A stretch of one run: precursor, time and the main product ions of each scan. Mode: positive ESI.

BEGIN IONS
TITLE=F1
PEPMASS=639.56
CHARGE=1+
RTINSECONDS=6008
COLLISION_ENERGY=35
249.49 10
303.32 5
311.23 6
359.57 6
369.14 29
371.38 36
389.23 80
390.76 6
406.35 18
407.05 17
517.51 13
565.40 9
596.49 7
603.17 10
611.53 58
621.55 100
622.38 15
639.17 6
END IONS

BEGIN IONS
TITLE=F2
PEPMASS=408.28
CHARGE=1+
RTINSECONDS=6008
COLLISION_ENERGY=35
116.85 6
185.15 9
205.42 7
257.24 15
265.19 8
273.21 20
279.19 10
301.17 10
323.57 18
341.39 11
343.03 9
350.07 9
355.40 7
359.13 23
363.34 26
377.34 100
390.09 86
391.03 56
END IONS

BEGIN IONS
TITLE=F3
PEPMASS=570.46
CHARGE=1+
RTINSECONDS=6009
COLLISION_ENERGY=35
179.19 3
271.06 6
315.10 10
319.40 5
358.86 7
371.48 22
381.60 3
450.37 5
453.50 11
477.03 8
486.64 4
495.23 4
500.56 11
509.81 7
524.87 5
534.84 2
552.41 6
553.36 100
END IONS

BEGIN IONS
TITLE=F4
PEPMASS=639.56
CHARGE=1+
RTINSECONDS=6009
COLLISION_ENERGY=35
318.26 4
359.23 5
369.21 13
371.35 30
387.27 24
388.34 4
389.43 32
399.44 9
407.04 24
408.63 7
419.35 7
574.45 13
577.04 7
583.43 7
595.41 23
611.66 28
621.57 100
639.73 9
END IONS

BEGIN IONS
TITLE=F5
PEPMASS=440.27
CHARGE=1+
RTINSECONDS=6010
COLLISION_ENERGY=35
135.36 8
188.97 9
201.14 13
239.63 9
267.41 9
269.28 8
313.29 8
339.15 12
353.29 10
382.04 11
387.19 12
389.06 7
404.08 18
408.40 31
409.20 14
422.16 100
423.11 31
423.82 12
END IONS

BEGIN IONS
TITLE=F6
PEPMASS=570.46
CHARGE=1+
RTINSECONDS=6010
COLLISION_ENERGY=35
199.15 2
270.66 3
309.09 2
353.35 3
371.32 6
507.43 3
509.24 4
550.58 3
552.24 14
553.33 100
END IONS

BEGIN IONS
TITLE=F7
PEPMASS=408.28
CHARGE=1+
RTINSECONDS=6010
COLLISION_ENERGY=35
171.04 18
175.14 12
239.02 25
243.47 13
265.34 25
298.65 15
334.22 25
341.28 15
346.38 15
353.41 12
363.30 100
364.41 13
367.02 21
372.30 51
377.41 95
390.42 67
391.36 41
399.24 15
END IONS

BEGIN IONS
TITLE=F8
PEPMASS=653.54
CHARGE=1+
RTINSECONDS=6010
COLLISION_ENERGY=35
263.22 15
275.29 10
371.31 17
383.24 43
389.07 23
401.39 13
449.59 14
451.33 15
476.30 17
483.06 15
554.08 33
563.89 16
564.89 13
589.44 26
607.49 23
622.23 18
635.51 100
637.00 22
END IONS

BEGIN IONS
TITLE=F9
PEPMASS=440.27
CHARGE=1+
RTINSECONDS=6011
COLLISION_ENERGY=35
132.91 13
169.13 10
277.19 14
292.32 12
295.43 10
309.43 10
346.25 11
353.29 11
357.15 19
365.98 21
386.43 27
387.20 11
394.49 24
398.67 20
405.00 20
408.31 33
422.31 100
423.36 32
END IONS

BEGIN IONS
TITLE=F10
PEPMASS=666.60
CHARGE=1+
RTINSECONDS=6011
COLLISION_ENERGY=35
238.89 36
369.25 16
377.34 16
420.17 22
431.18 34
470.37 65
490.18 58
586.34 18
593.43 39
604.22 21
607.23 16
617.81 39
631.16 100
635.37 42
636.41 22
648.76 54
649.57 74
666.64 25
END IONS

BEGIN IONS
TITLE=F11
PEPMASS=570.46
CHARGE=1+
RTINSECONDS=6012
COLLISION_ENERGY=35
271.17 6
353.02 3
371.43 8
447.25 2
465.29 4
521.49 4
535.35 2
539.07 5
553.35 100
END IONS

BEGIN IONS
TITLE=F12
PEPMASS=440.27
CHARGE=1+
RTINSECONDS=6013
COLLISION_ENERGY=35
201.37 8
237.07 9
250.97 10
263.06 6
313.16 8
333.69 11
334.31 9
351.03 11
363.52 10
366.75 11
370.73 18
386.18 9
390.94 23
404.92 26
408.23 25
411.12 7
421.56 49
422.40 100
END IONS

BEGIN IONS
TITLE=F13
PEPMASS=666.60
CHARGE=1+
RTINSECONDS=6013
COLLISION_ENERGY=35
305.35 51
397.29 57
402.90 41
404.09 68
462.45 72
483.31 36
521.56 44
529.97 34
548.57 50
562.80 44
592.30 43
608.42 72
610.39 34
620.38 54
632.26 100
638.33 39
646.32 64
648.76 63
END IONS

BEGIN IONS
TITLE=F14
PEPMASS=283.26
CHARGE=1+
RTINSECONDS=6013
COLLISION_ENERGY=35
95.11 5
109.17 7
114.78 4
120.92 6
125.05 4
135.13 6
149.09 12
177.15 5
191.07 12
199.18 6
213.06 5
225.17 8
239.34 6
247.31 44
252.95 4
264.66 6
265.29 100
266.23 5
END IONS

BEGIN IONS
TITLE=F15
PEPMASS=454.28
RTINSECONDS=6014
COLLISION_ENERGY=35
141.03 14
206.25 19
227.07 12
237.23 15
241.24 14
277.33 28
291.26 21
340.06 13
348.20 12
353.28 14
408.21 34
410.91 22
419.15 15
422.57 60
423.38 36
435.60 82
436.30 100
437.16 17
END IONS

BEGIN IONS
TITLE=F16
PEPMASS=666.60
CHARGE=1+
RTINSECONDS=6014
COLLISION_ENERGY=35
302.21 100
303.01 16
370.00 20
396.05 27
503.38 20
522.65 16
530.77 21
532.36 39
541.72 37
582.98 24
588.12 41
592.06 55
612.73 21
617.41 50
621.43 59
624.89 19
648.87 59
649.57 61
END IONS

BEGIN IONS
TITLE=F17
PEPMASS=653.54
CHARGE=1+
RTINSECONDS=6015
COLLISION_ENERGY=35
215.20 10
265.45 24
300.46 9
368.84 8
371.46 8
378.55 9
383.40 13
389.38 15
411.52 12
443.67 19
471.46 35
583.23 9
599.63 11
612.42 23
618.20 16
622.39 8
635.41 100
636.33 10
END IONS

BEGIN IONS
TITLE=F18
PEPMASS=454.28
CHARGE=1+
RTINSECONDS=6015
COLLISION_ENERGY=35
165.02 13
191.13 10
255.03 12
257.50 10
295.45 14
333.41 15
353.32 24
366.30 25
386.92 16
397.35 13
404.49 11
409.69 13
418.00 16
419.17 18
422.56 41
423.30 40
435.47 24
436.30 100
END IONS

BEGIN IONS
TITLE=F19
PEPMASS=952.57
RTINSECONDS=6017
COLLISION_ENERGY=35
329.27 25
373.41 7
417.10 7
465.37 9
488.94 6
567.47 6
655.44 7
677.28 7
741.49 13
831.44 21
838.51 6
889.42 8
893.67 10
908.65 7
933.48 7
935.23 96
935.88 100
936.65 8
END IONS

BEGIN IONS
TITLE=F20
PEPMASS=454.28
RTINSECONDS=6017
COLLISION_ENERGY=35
147.27 45
196.97 25
207.36 100
213.34 57
275.72 83
289.19 45
291.25 35
292.14 46
313.36 40
344.21 86
363.98 55
384.79 20
388.95 43
393.71 34
409.12 47
418.76 79
422.55 40
436.39 25
END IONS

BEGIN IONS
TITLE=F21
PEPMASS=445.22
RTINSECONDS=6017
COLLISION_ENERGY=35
191.97 38
199.17 46
207.11 34
209.04 55
220.85 33
241.34 51
259.40 46
297.00 40
335.12 46
345.10 50
357.33 36
384.36 40
385.30 47
399.29 76
400.57 53
401.96 34
427.27 100
428.34 69
END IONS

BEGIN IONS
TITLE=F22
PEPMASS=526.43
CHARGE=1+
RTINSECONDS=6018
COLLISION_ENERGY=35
315.04 4
327.15 7
448.54 3
477.31 5
508.83 16
509.43 100
END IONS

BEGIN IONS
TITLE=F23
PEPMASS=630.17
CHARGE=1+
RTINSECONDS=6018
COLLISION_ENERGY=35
245.10 7
263.20 7
287.40 7
298.56 7
389.14 11
406.49 13
429.26 16
445.04 13
485.42 14
495.04 12
507.89 7
535.81 35
587.68 8
594.69 16
596.83 11
611.34 28
612.31 100
613.44 27
END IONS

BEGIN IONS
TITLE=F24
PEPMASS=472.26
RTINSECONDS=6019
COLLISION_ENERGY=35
177.05 17
209.24 11
287.48 11
291.16 9
323.32 7
343.23 12
372.20 8
379.59 11
382.19 15
395.57 14
402.12 14
414.53 26
419.00 16
422.78 45
430.04 11
436.54 8
441.16 11
454.23 100
END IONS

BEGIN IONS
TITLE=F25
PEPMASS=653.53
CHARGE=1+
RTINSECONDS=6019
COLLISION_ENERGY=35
201.37 19
265.39 18
287.31 11
306.86 13
371.42 11
383.09 13
431.64 15
439.16 16
453.43 25
473.12 10
504.39 23
571.50 13
597.39 12
599.55 16
600.50 18
606.05 11
635.60 100
636.42 42
END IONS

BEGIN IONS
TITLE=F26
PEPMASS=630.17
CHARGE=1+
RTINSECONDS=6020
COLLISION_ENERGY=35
371.11 16
419.26 23
425.01 13
477.43 18
478.11 10
494.47 11
513.76 14
527.50 12
540.98 10
581.16 16
585.50 12
594.00 38
594.94 51
599.19 18
600.73 12
611.35 39
612.16 100
612.93 44
END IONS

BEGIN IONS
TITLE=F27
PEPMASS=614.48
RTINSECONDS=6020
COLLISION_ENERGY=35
221.02 3
271.11 3
309.13 4
315.02 3
327.27 2
355.12 3
357.44 2
358.97 2
415.36 12
479.16 4
481.69 3
553.31 3
578.25 2
597.26 100
END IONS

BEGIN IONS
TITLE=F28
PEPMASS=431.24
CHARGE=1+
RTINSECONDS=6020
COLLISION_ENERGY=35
181.02 20
225.30 27
283.16 24
297.42 19
301.16 36
309.18 44
311.22 24
321.21 64
329.23 49
343.09 34
367.43 19
386.09 25
389.72 34
395.31 20
397.34 80
399.32 20
412.57 20
413.41 100
END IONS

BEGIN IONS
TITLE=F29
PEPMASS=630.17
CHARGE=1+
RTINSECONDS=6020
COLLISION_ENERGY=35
237.13 40
281.31 15
340.22 17
367.15 19
384.24 18
501.39 19
508.92 13
529.42 14
552.88 14
573.89 18
577.27 24
581.53 23
584.35 16
589.14 40
595.19 44
599.75 21
612.28 20
613.37 100
END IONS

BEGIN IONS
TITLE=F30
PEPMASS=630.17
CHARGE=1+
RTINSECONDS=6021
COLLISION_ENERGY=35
252.04 32
280.91 19
286.45 39
373.14 94
414.04 72
445.01 100
478.14 65
517.22 61
594.35 21
613.52 32
END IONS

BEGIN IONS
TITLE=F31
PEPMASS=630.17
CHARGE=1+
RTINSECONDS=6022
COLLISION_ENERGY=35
255.56 20
281.23 21
297.21 20
298.28 17
307.03 16
375.27 19
395.49 13
438.27 19
454.31 31
503.34 22
542.32 25
567.63 20
582.58 17
595.39 100
596.35 61
612.65 77
613.43 29
614.54 20
END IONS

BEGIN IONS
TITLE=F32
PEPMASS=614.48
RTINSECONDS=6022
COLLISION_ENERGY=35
315.04 2
317.15 4
337.07 3
346.90 5
357.25 3
358.64 3
375.16 3
409.17 4
466.36 3
537.14 3
547.69 4
565.64 5
576.87 3
579.53 4
597.21 100
END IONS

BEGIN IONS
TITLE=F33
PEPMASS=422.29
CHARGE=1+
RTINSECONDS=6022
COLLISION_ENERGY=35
197.14 36
233.23 22
241.24 27
265.22 39
267.40 27
281.29 34
337.34 100
339.06 26
355.14 86
357.34 68
369.29 36
372.76 61
376.31 27
377.41 45
386.02 22
387.27 76
404.12 54
405.20 41
END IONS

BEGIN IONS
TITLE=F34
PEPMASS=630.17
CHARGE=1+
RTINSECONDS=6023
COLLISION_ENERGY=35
197.27 25
205.09 19
267.10 17
293.13 46
301.35 16
320.78 17
324.18 22
333.04 17
441.52 25
487.57 23
492.24 27
515.39 37
530.88 19
535.16 25
595.53 100
612.99 81
613.61 45
614.30 37
END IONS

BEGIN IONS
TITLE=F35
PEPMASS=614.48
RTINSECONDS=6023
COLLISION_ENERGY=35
189.17 4
293.38 5
314.91 6
357.40 4
358.40 5
375.20 5
383.33 4
396.99 3
415.20 21
421.60 3
478.87 7
509.39 4
511.83 4
519.41 3
565.27 6
582.73 3
596.23 16
597.27 100
END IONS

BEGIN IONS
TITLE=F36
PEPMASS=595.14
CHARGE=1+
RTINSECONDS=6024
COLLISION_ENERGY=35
191.22 23
272.88 13
277.18 14
281.26 19
309.25 15
366.82 14
419.59 15
493.40 13
509.28 15
510.89 22
518.56 15
523.65 13
527.04 25
535.13 14
551.39 14
558.37 14
576.44 97
577.57 100
END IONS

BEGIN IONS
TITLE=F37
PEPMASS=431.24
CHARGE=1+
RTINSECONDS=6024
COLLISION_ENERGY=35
149.06 42
163.04 35
213.07 43
242.13 29
254.10 39
254.79 31
267.08 30
269.06 33
283.18 35
287.20 36
309.26 69
318.34 39
321.31 52
326.20 47
343.12 41
381.11 39
397.46 100
413.40 68
END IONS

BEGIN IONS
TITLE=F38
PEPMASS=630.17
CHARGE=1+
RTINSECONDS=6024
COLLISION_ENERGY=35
318.22 16
359.30 14
378.68 21
413.54 25
469.31 38
472.47 15
483.40 14
499.58 30
504.00 15
520.56 38
545.33 17
549.74 28
582.46 46
587.62 43
594.29 15
596.04 31
596.88 33
614.61 100
END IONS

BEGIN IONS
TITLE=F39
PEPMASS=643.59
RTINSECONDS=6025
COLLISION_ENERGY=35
221.26 17
281.13 13
346.73 15
356.33 49
362.93 40
413.59 13
420.98 16
429.48 71
437.58 18
508.40 32
512.34 14
520.55 16
569.35 16
590.40 11
602.46 25
612.17 41
625.54 100
626.65 37
END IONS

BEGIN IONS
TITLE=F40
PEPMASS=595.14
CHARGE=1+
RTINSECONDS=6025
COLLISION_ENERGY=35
228.25 23
247.41 41
265.20 24
269.27 34
280.81 62
343.21 40
349.93 35
388.83 34
435.77 30
441.29 26
449.30 26
463.79 26
507.71 40
545.62 23
563.31 95
575.79 27
576.61 100
577.60 95
END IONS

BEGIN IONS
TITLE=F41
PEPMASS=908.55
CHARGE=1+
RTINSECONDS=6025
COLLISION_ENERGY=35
295.29 5
311.32 6
329.23 13
353.31 9
520.33 11
523.15 9
548.58 6
603.71 4
611.39 4
626.69 5
638.29 6
652.85 5
683.59 10
787.23 100
858.81 6
872.49 11
888.91 5
891.23 90
END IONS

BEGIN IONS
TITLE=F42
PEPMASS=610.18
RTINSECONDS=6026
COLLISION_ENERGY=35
235.33 6
261.22 5
267.22 11
281.19 6
284.75 5
355.12 100
370.69 9
421.44 6
431.17 5
505.65 6
535.41 8
543.87 6
551.30 11
557.74 7
561.15 5
574.75 8
591.37 13
592.23 6
END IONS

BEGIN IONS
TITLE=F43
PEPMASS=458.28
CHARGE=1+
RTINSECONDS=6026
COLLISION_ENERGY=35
151.18 11
167.03 11
193.10 15
207.00 16
208.04 16
251.09 12
270.39 22
336.70 12
341.31 15
353.81 31
369.28 15
397.37 22
409.11 79
413.42 16
427.34 22
439.61 33
440.26 93
441.24 100
END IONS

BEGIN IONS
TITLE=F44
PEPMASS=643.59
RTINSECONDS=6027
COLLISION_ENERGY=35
192.75 15
223.35 20
242.33 15
267.37 25
410.16 24
457.45 12
487.79 10
513.24 45
525.77 22
558.28 8
561.62 8
581.12 18
582.56 15
585.51 42
592.01 30
607.36 58
625.54 100
626.21 43
END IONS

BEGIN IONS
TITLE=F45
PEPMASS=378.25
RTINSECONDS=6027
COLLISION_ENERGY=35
134.94 16
136.13 8
144.67 16
147.25 10
150.86 8
154.63 8
155.96 9
195.21 9
202.84 15
225.34 10
275.16 9
285.22 8
329.01 16
342.53 28
343.30 12
347.18 22
360.16 32
361.02 100
END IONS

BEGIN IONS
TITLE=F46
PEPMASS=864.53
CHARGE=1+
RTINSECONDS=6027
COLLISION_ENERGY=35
329.22 15
415.53 9
436.86 7
445.16 5
477.15 7
478.94 5
490.08 9
506.65 12
639.34 44
653.49 12
696.78 5
711.27 15
717.48 11
741.33 7
743.19 59
832.32 7
847.19 100
847.82 11
END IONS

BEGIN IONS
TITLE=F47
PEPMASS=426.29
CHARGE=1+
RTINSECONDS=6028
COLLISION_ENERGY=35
147.10 13
189.19 14
229.03 13
243.05 12
245.43 14
263.10 25
267.29 18
281.30 14
289.11 50
303.29 16
327.53 12
341.95 19
382.35 16
383.36 14
390.58 21
407.53 52
408.23 100
409.27 46
END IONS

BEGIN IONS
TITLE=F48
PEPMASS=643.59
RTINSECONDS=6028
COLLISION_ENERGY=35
285.36 60
287.82 24
364.97 50
385.15 30
439.62 24
464.79 44
469.31 100
480.40 21
537.63 30
541.44 20
545.47 46
593.24 47
596.39 30
599.59 41
600.44 62
607.46 25
612.61 82
625.40 77
END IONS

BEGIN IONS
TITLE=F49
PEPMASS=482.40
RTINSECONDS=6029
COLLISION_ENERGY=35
281.20 3
307.56 3
465.27 100
END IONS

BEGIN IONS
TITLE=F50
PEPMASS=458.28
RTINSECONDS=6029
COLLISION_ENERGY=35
162.78 20
197.31 12
207.08 8
214.93 13
243.21 10
275.94 10
295.46 10
338.27 18
372.44 8
409.29 15
412.28 11
426.53 16
427.66 8
430.26 20
439.05 28
439.65 100
440.33 28
441.13 23
END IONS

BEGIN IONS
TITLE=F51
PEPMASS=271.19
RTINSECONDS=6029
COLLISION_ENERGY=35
106.93 7
139.00 6
154.92 8
157.12 9
160.91 5
171.01 21
181.13 11
186.79 6
200.93 11
211.05 15
227.30 6
229.41 6
230.16 6
233.05 7
234.91 9
252.61 29
253.28 100
271.45 13
END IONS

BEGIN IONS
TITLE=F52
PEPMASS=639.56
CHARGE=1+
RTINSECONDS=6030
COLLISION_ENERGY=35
319.21 8
368.97 22
371.46 18
383.57 9
387.10 7
389.21 49
403.04 6
406.41 7
407.10 11
516.92 4
580.80 4
591.78 5
603.43 4
604.27 5
611.59 20
621.44 100
622.15 7
639.27 4
END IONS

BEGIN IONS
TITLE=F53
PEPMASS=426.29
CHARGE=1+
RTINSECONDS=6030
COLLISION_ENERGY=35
141.02 16
182.74 12
191.29 10
225.18 18
276.91 15
301.37 9
308.20 15
315.28 47
334.23 14
357.62 19
359.47 13
369.65 15
380.29 35
385.13 19
390.34 11
395.31 15
407.83 100
409.41 20
END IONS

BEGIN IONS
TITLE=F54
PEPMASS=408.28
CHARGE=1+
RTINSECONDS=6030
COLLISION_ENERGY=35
169.33 10
188.94 13
211.13 14
242.59 11
295.46 20
297.31 40
306.65 10
313.30 26
316.04 13
322.87 14
326.34 10
341.25 22
343.23 23
359.18 39
372.80 25
377.38 100
390.22 26
391.15 54
END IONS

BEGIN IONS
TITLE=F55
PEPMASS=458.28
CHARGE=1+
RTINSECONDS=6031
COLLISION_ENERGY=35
178.97 8
189.72 8
205.29 11
206.38 15
241.27 12
267.24 21
275.40 6
279.17 6
311.72 6
336.85 31
352.37 6
374.48 16
389.43 4
409.07 11
413.20 9
429.72 13
440.10 100
441.22 12
END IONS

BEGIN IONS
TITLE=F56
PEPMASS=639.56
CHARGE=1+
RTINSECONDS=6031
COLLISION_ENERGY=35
205.07 15
237.31 9
249.18 9
341.33 12
369.46 20
371.24 34
389.26 48
406.36 11
407.19 39
435.28 10
565.42 18
589.98 9
603.46 11
604.50 9
611.54 59
621.44 100
622.47 11
639.21 15
END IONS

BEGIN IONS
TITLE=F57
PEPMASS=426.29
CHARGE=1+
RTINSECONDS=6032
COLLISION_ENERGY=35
185.06 15
197.08 21
202.98 18
216.33 15
220.75 23
290.08 13
325.13 22
356.90 44
364.93 30
376.73 18
381.53 22
390.67 51
391.35 33
395.41 30
397.56 16
407.51 55
408.20 91
409.28 100
END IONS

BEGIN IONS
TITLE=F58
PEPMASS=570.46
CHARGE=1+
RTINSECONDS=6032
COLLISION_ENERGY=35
220.82 3
265.21 2
270.89 3
371.17 17
465.11 2
476.89 3
521.42 2
527.62 2
529.18 3
534.21 3
553.33 100
END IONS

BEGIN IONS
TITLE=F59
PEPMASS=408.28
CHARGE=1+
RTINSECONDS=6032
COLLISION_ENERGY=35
183.28 11
237.40 8
246.92 10
265.26 17
279.54 14
307.97 13
327.05 7
329.14 11
331.24 23
348.23 10
358.90 19
361.45 19
363.21 18
366.11 16
372.98 46
377.08 100
390.16 24
391.19 70
END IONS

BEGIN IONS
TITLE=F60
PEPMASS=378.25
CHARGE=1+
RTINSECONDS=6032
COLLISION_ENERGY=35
119.14 16
121.00 17
127.94 20
141.15 25
156.68 18
182.29 22
201.01 19
288.96 45
304.28 26
328.83 28
333.11 30
334.33 14
343.08 30
345.96 15
346.91 96
350.49 17
360.30 67
361.29 100
END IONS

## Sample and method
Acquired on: LTQ-FT (Thermo Fisher Scientific)
Sample: a blank or control run
Study: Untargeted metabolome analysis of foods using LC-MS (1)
